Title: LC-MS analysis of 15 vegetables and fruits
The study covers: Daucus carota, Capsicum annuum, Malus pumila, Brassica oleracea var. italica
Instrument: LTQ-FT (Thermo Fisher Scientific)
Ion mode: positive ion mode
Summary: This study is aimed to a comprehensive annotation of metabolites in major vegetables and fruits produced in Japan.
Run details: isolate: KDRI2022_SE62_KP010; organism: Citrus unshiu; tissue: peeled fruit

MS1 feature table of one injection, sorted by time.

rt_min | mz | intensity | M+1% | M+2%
83.69 | 454.292 | 4.6e6 | 23 | 4
83.69 | 907.577 | 5.6e5 | 52 | 14
84.28 | 522.283 | 3.4e5 | 27 | -
84.53 | 480.308 | 1.9e6 | 26 | 5
85.68 | 520.340 | 2.1e5 | 27 | 6
85.89 | 480.308 | 2.8e6 | 25 | 4
85.95 | 959.609 | 2.3e5 | 50 | 17
89.79 | 496.339 | 5.0e6 | 27 | 5
89.79 | 991.671 | 1.0e6 | 54 | 18
90.21 | 1017.688 | 2.4e5 | 61 | -
90.55 | 522.355 | 2.8e6 | 29 | 6
90.55 | 1043.704 | 2.5e5 | 55 | 15
91.07 | 295.226 | 1.2e5 | 21 | -
93.56 | 1043.704 | 8.5e5 | 58 | 19
93.65 | 522.355 | 4.6e6 | 29 | 6
93.73 | 834.640 | 1.3e5 | 57 | 21
97.35 | 327.271 | 2.3e5 | - | -
97.45 | 403.232 | 2.5e5 | 23 | -
99.31 | 282.279 | 1.2e5 | 22 | -
101.09 | 280.263 | 4.2e5 | 18 | -
101.09 | 592.549 | 4.1e5 | 48 | -
102.63 | 643.588 | 3.8e5 | - | -
103.00 | 937.863 | 1.8e5 | 80 | 40
103.24 | 644.591 | 2.1e5 | - | -
103.39 | 667.607 | 4.6e5 | - | -
103.39 | 640.566 | 1.4e5 | - | -
103.62 | 666.604 | 8.5e5 | - | -
103.62 | 668.605 | 3.2e5 | 40 | -
103.73 | 850.252 | 4.7e5 | 77 | 68
103.79 | 677.021 | 1.2e5 | - | -
103.83 | 653.573 | 4.3e5 | 54 | 19
104.11 | 747.522 | 1.2e5 | 56 | -
104.16 | 663.454 | 4.0e5 | 46 | 10
104.26 | 733.507 | 1.3e5 | 62 | -
104.32 | 568.548 | 2.5e5 | 44 | -
104.40 | 708.513 | 1.5e5 | 61 | -
104.49 | 694.496 | 3.1e5 | 42 | 10
104.84 | 282.279 | 3.8e5 | - | -
104.84 | 594.564 | 1.5e5 | - | -
